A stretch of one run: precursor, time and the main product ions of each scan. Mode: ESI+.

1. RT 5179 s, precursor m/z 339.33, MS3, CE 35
106.9895 (0.08),
109.0401 (0.18),
110.7823 (0.05),
121.0525 (0.26),
123.0152 (0.11),
125.0747 (0.04),
135.1167 (0.41),
137.0146 (0.09),
139.0539 (0.07),
149.0010 (0.30),
151.2236 (0.10),
153.1240 (0.05),
155.1539 (0.02),
163.1201 (0.28),
165.1679 (0.05),
167.2378 (0.03),
177.0617 (0.13),
178.9542 (0.02),
181.0580 (0.06),
191.2350 (0.12),
195.2082 (0.05),
199.0071 (0.02),
205.2077 (0.03),
209.2016 (0.04),
223.2426 (0.04),
247.2015 (0.57),
259.0861 (0.03),
265.2797 (1.00)

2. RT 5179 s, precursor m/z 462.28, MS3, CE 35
239.1335 (0.05),
265.1063 (0.23),
291.4342 (0.10),
308.4308 (0.77),
321.0587 (0.06),
419.2329 (1.00),
444.0557 (0.09)

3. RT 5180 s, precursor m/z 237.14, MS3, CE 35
81.1015 (0.02),
95.0311 (0.03),
97.1149 (0.02),
121.1249 (0.02),
123.0477 (0.03),
135.1444 (0.03),
138.9510 (0.04),
149.1568 (0.08),
150.9585 (0.03),
153.2849 (0.02),
163.0387 (0.08),
219.2475 (1.00)

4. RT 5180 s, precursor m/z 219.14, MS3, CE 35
80.9803 (0.04),
92.8807 (0.10),
95.1539 (0.11),
107.0017 (0.21),
108.7355 (0.17),
111.2772 (0.13),
121.2855 (0.10),
122.8511 (0.17),
135.1555 (0.86),
136.8352 (0.34),
149.0601 (0.74),
150.8514 (0.25),
163.1871 (1.00),
177.2971 (0.56)

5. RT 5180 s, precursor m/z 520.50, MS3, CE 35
174.7079 (0.04),
176.2261 (0.03),
256.2445 (0.05),
264.3046 (1.00),
265.4314 (0.05),
266.4482 (0.03),
284.1719 (0.03),
490.4589 (0.17),
502.5270 (0.46)

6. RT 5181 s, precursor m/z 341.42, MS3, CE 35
108.9705 (0.26),
110.0408 (0.59),
113.0902 (0.56),
122.2375 (0.38),
123.1033 (0.50),
125.0008 (0.23),
134.9391 (0.38),
139.2951 (0.36),
140.9717 (0.24),
142.7308 (0.29),
149.1902 (1.00),
150.0826 (0.26),
151.2779 (0.19),
154.1911 (0.18),
163.1955 (0.29),
163.9770 (0.26),
165.2306 (0.40),
167.3207 (0.38),
168.9451 (0.44),
178.3072 (0.26),
196.1721 (0.43),
223.3476 (0.36),
247.3523 (0.46),
249.2538 (0.62),
265.5041 (0.45),
266.2324 (0.64),
267.2761 (0.40)

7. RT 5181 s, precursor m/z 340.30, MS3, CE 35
120.8633 (0.08),
177.0453 (0.07),
266.3846 (1.00)

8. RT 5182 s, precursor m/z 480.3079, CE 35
339.3225 (1.00),
462.3342 (0.06)

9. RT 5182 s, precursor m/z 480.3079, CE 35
339.3374 (0.25),
340.4194 (1.00),
462.6395 (0.02),
463.3304 (0.05)

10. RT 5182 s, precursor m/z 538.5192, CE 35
185.0617 (0.02),
471.1929 (0.02),
480.5429 (0.02),
502.5524 (0.03),
520.5091 (1.00)

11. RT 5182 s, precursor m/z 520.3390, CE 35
184.0857 (0.68),
185.1051 (0.11),
282.3075 (0.03),
395.1157 (0.02),
490.6606 (0.04),
502.4880 (0.76),
503.4828 (1.00)

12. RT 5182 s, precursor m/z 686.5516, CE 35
328.7474 (0.11),
355.1352 (0.68),
355.7543 (0.15),
383.7873 (1.00),
437.4749 (0.17),
493.3969 (0.16),
521.7485 (0.36),
535.6829 (0.12),
538.4454 (0.32),
549.5364 (0.32),
565.6470 (0.46),
566.7382 (0.69),
595.2796 (0.15),
598.4614 (0.23),
637.1046 (0.24),
637.7325 (0.17)

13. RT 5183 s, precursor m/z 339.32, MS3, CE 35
107.0051 (0.11),
109.0109 (0.14),
110.8906 (0.22),
121.0476 (0.24),
123.1033 (0.07),
124.9899 (0.05),
135.0029 (0.35),
137.1276 (0.04),
139.0872 (0.05),
142.9217 (0.03),
149.0735 (0.27),
151.0360 (0.10),
153.1897 (0.08),
155.0839 (0.02),
163.1637 (0.20),
165.1120 (0.11),
167.1043 (0.07),
177.0348 (0.05),
179.1280 (0.05),
191.2624 (0.06),
195.1099 (0.03),
199.0801 (0.02),
204.9612 (0.02),
209.2197 (0.03),
223.2485 (0.04),
247.1985 (0.64),
265.3139 (1.00),
321.3221 (0.06)

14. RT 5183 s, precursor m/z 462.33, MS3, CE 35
155.1783 (0.12),
283.5448 (0.14),
419.0024 (1.00),
444.6299 (0.03)

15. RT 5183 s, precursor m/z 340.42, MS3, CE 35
107.0054 (0.18),
109.2037 (0.13),
110.2627 (0.10),
110.9842 (0.08),
120.9637 (0.19),
122.0683 (0.21),
123.0536 (0.05),
124.2683 (0.15),
125.0346 (0.15),
135.1389 (0.25),
136.0645 (0.26),
149.1201 (0.15),
150.0547 (0.27),
151.2964 (0.08),
151.9212 (0.08),
153.1259 (0.08),
163.0861 (0.17),
164.1777 (0.17),
177.3159 (0.07),
178.1315 (0.14),
182.2615 (0.05),
192.0638 (0.06),
196.2325 (0.07),
210.3307 (0.06),
247.1983 (0.23),
248.3955 (0.55),
265.3887 (0.50),
266.3576 (1.00)

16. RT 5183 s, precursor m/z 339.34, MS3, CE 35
109.2168 (0.08),
111.0859 (0.64),
121.0133 (0.54),
135.0176 (0.46),
136.9324 (0.06),
143.1119 (0.09),
149.0343 (0.33),
151.0300 (0.61),
153.2108 (0.15),
163.1451 (0.29),
164.9765 (0.31),
177.2997 (0.07),
180.9921 (0.10),
185.2993 (0.07),
194.8985 (0.20),
198.9747 (0.11),
205.3055 (0.09),
209.4655 (0.09),
247.4507 (1.00),
265.4948 (0.83),
266.2716 (0.06)

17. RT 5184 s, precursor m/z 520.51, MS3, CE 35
264.3847 (1.00),
282.4029 (0.05),
490.3309 (0.08),
502.4745 (0.37)

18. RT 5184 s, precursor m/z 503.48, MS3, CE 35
144.7307 (0.07),
163.2175 (0.11),
228.1038 (0.03),
236.5581 (0.32),
264.2888 (0.34),
265.3071 (0.18),
290.2219 (0.05),
444.1357 (1.00),
444.7746 (0.06)

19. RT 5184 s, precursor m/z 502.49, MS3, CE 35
264.4027 (0.70),
280.5229 (0.07),
333.3312 (0.54),
443.5232 (0.17),
444.3645 (1.00),
459.7859 (0.08),
460.4378 (0.15),
485.0827 (0.13)

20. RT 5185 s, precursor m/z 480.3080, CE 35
339.3892 (1.00),
462.2052 (0.06)

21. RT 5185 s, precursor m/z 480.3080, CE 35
339.4511 (0.19),
340.3940 (1.00),
463.2641 (0.07)

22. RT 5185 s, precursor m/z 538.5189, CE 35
447.3964 (0.03),
484.0418 (0.04),
520.4556 (1.00)

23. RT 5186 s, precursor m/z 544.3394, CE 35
184.0503 (0.14),
207.9252 (0.02),
287.2858 (0.03),
439.3472 (0.02),
456.7053 (0.02),
481.1922 (0.02),
497.5900 (0.02),
526.3403 (1.00),
527.0637 (0.02)

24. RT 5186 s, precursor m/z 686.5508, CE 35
355.0151 (0.51),
411.7537 (0.48),
427.4438 (0.23),
447.0353 (0.24),
454.4472 (1.00),
481.8065 (0.18),
509.1385 (0.19),
521.7106 (0.25),
538.5832 (0.28),
565.6880 (0.60),
566.7672 (0.60),
626.5273 (0.24),
633.7247 (0.21),
642.1797 (0.70),
648.1335 (0.62),
668.9131 (0.25),
671.1575 (0.20)

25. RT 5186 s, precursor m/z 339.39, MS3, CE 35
106.9001 (0.13),
109.0411 (0.10),
111.0566 (0.06),
121.0326 (0.26),
122.9640 (0.18),
125.0643 (0.07),
127.0085 (0.03),
135.1636 (0.43),
136.9606 (0.04),
139.1882 (0.07),
147.0563 (0.03),
149.1077 (0.18),
150.8631 (0.06),
153.0936 (0.14),
156.9669 (0.03),
162.9567 (0.20),
164.9960 (0.05),
167.1344 (0.14),
177.1571 (0.18),
181.2695 (0.06),
191.2200 (0.10),
195.1339 (0.03),
199.1034 (0.04),
205.1255 (0.08),
209.1650 (0.04),
222.9362 (0.13),
247.2983 (0.49),
265.3322 (1.00)

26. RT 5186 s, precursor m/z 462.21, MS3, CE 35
168.9370 (0.09),
265.3357 (0.20),
308.5659 (0.09),
419.1311 (1.00)

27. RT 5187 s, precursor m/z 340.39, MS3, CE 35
106.9993 (0.13),
107.9456 (0.19),
109.0975 (0.19),
110.0377 (0.14),
110.9296 (0.15),
112.0108 (0.09),
121.0607 (0.22),
122.0560 (0.16),
135.0285 (0.45),
135.9853 (0.19),
149.0619 (0.19),
149.9756 (0.35),
153.0634 (0.12),
163.0661 (0.07),
165.2766 (0.13),
166.1702 (0.10),
167.0239 (0.14),
177.0644 (0.06),
178.1354 (0.16),
192.3040 (0.21),
206.3588 (0.07),
210.1339 (0.08),
245.4965 (0.06),
246.2943 (0.06),
247.8494 (0.38),
248.4942 (0.12),
265.4314 (0.15),
266.2879 (1.00)

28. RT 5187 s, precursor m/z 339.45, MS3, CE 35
106.8825 (0.30),
116.1098 (0.12),
122.2592 (0.14),
122.9130 (0.27),
125.1304 (0.16),
135.2781 (0.40),
139.1144 (0.42),
139.9502 (0.09),
149.0882 (0.76),
151.4691 (0.50),
153.1528 (0.20),
163.0303 (0.14),
164.2998 (0.34),
165.1877 (0.28),
177.0629 (0.14),
191.0374 (0.50),
195.0979 (0.20),
205.3331 (0.12),
247.3471 (0.52),
248.3640 (0.33),
265.3253 (1.00)

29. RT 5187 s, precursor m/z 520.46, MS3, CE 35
158.2144 (0.05),
260.2508 (0.07),
264.3698 (1.00),
327.4298 (0.05),
490.2704 (0.04),
502.5143 (0.08)

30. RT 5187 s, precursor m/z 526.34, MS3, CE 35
180.6532 (0.40),
184.2465 (0.72),
193.2426 (1.00),
372.3874 (0.78),
438.4705 (0.26),
439.4635 (0.30),
467.5292 (0.64),
516.1943 (0.30)

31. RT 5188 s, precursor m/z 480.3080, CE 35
339.3340 (1.00),
420.0208 (0.03),
463.3875 (0.29),
464.5171 (0.02)

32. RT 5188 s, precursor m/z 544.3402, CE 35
184.0706 (0.07),
282.3033 (0.03),
455.3472 (0.09),
457.4150 (0.03),
484.4312 (0.09),
526.5123 (1.00)

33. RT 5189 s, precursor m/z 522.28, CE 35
184.0832 (0.24),
185.1318 (0.08),
245.2568 (0.02),
263.2993 (0.07),
264.1527 (0.11),
265.2951 (0.04),
337.3931 (0.28),
393.2819 (0.02),
417.1401 (0.12),
476.2365 (0.03),
491.7568 (0.03),
502.6729 (0.04),
503.5643 (0.38),
504.2910 (1.00)

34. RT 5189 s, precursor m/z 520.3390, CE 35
184.0667 (0.53),
185.0903 (0.13),
282.2878 (0.06),
395.2128 (0.09),
398.2748 (0.03),
416.3638 (0.10),
502.5016 (0.58),
503.5301 (1.00)

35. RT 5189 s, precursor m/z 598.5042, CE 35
262.0807 (0.23),
299.1761 (0.39),
308.2587 (0.08),
327.2283 (0.53),
371.4186 (0.08),
381.3806 (0.32),
383.3940 (0.09),
384.4498 (0.04),
389.0853 (0.09),
411.4160 (0.22),
423.7562 (0.07),
437.2765 (0.89),
437.9575 (0.06),
465.4097 (1.00),
466.7744 (0.08),
468.5192 (0.24),
509.8593 (0.09),
561.9138 (0.24),
579.1547 (0.16),
580.3360 (0.08),
581.4380 (0.46)

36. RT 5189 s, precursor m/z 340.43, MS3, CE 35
106.9155 (0.05),
109.1394 (0.10),
111.0153 (0.06),
121.0986 (0.13),
121.9736 (0.14),
122.8537 (0.06),
123.6560 (0.05),
124.9720 (0.05),
135.1314 (0.17),
136.1546 (0.12),
138.1419 (0.06),
149.2795 (0.07),
150.1711 (0.06),
151.0586 (0.08),
153.1268 (0.06),
158.0025 (0.03),
163.1816 (0.07),
164.1105 (0.09),
164.9771 (0.04),
178.4200 (0.13),
180.1986 (0.04),
182.0560 (0.04),
192.0468 (0.08),
200.1145 (0.04),
247.1866 (0.05),
248.1215 (0.38),
265.3140 (0.26),
266.3636 (1.00)

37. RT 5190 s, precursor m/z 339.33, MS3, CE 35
135.1336 (0.54),
149.1888 (0.31),
189.8596 (0.22),
247.0604 (0.18),
265.4537 (1.00)

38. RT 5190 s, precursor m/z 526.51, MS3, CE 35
181.0872 (1.00),
241.5536 (0.17),
439.4031 (0.24),
463.8036 (0.14),
473.1452 (0.12),
480.3920 (0.32)

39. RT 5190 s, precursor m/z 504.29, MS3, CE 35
141.6142 (0.06),
155.1271 (0.02),
174.8091 (0.06),
245.2956 (0.24),
263.2095 (1.00),
264.6707 (0.03),
265.2721 (0.12),
307.2940 (0.03),
350.4919 (0.04),
417.0999 (0.24),
476.8113 (0.06),
486.3282 (0.02)

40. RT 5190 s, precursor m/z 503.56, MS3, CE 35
163.1714 (0.14),
245.5878 (0.11),
263.1427 (0.58),
265.3329 (0.29),
284.1606 (0.11),
304.1502 (0.13),
417.2962 (0.37),
444.5193 (1.00),
445.1226 (0.37)

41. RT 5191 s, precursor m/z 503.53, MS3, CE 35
191.3692 (0.39),
231.2904 (0.32),
317.3362 (0.17),
415.5960 (0.62),
444.2925 (1.00)

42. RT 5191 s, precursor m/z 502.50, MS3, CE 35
148.9809 (0.13),
164.9117 (0.17),
185.6447 (0.22),
263.9695 (0.21),
308.0386 (0.19),
443.2403 (0.35),
444.5071 (1.00)

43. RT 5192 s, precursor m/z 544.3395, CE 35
184.1042 (0.09),
439.3554 (0.03),
526.4348 (1.00)

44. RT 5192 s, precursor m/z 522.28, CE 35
184.0200 (0.15),
185.0612 (0.04),
245.1206 (0.04),
264.3175 (0.04),
337.3925 (0.32),
417.1298 (0.07),
463.9033 (0.02),
504.4036 (1.00)

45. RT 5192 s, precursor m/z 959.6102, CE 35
339.6790 (1.00),
462.0793 (0.09),
479.8567 (0.28),
817.5802 (0.44),
837.0672 (0.25),
880.2245 (0.22)

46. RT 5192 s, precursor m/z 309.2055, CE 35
291.2182 (1.00)

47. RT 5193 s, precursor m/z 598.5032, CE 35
194.1518 (0.05),
262.1532 (0.03),
293.1987 (0.04),
299.2929 (0.73),
327.2727 (0.35),
331.3594 (0.03),
337.2489 (0.04),
355.4174 (0.24),
381.4221 (0.37),
383.4686 (0.10),
409.3348 (0.53),
411.4106 (0.11),
437.2987 (0.79),
465.3652 (1.00),
466.9101 (0.04),
482.4753 (0.04),
513.4913 (0.09),
527.1082 (0.02),
535.2324 (0.04),
535.9030 (0.03),
554.5297 (0.07),
557.2305 (0.04),
558.4326 (0.22),
562.2177 (0.21),
580.2757 (0.12),
581.3557 (0.19)

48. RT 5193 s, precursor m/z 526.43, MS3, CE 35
181.1104 (1.00),
439.2397 (0.52)

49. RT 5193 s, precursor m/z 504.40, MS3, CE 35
155.0899 (0.11),
219.2151 (0.03),
245.3096 (0.21),
263.1600 (1.00),
264.4673 (0.07),
265.3162 (0.05),
304.9990 (0.02),
416.6371 (0.10),
417.3584 (0.38),
445.4714 (0.05)

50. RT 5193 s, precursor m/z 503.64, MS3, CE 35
154.9809 (0.52),
162.9682 (0.32),
245.4413 (1.00),
263.0776 (0.97),
264.4076 (0.16),
265.3591 (0.39),
281.3756 (0.30),
303.6437 (0.20),
350.5595 (0.19),
416.9502 (0.33),
444.2970 (0.85),
445.3401 (0.13),
476.5456 (0.14)

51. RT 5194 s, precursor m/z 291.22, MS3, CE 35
93.0186 (0.05),
107.0445 (0.03),
124.9645 (0.04),
134.8603 (0.05),
136.7878 (0.03),
139.1071 (0.02),
146.9308 (0.06),
151.1478 (0.10),
152.9289 (0.25),
155.2139 (0.03),
157.1945 (0.03),
165.0993 (0.03),
171.0839 (0.03),
175.1863 (0.10),
177.0995 (0.06),
189.1618 (0.02),
193.2896 (0.03),
205.0456 (0.04),
213.2526 (0.02),
227.2464 (0.05),
229.2113 (0.03),
231.3852 (0.04),
237.3267 (0.03),
245.2436 (1.00),
247.2782 (0.15),
255.1486 (0.05),
263.3048 (0.12),
273.1611 (0.76)

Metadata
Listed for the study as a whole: food metagenome, blank sample
MS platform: LTQ-FT (Thermo Fisher Scientific)
This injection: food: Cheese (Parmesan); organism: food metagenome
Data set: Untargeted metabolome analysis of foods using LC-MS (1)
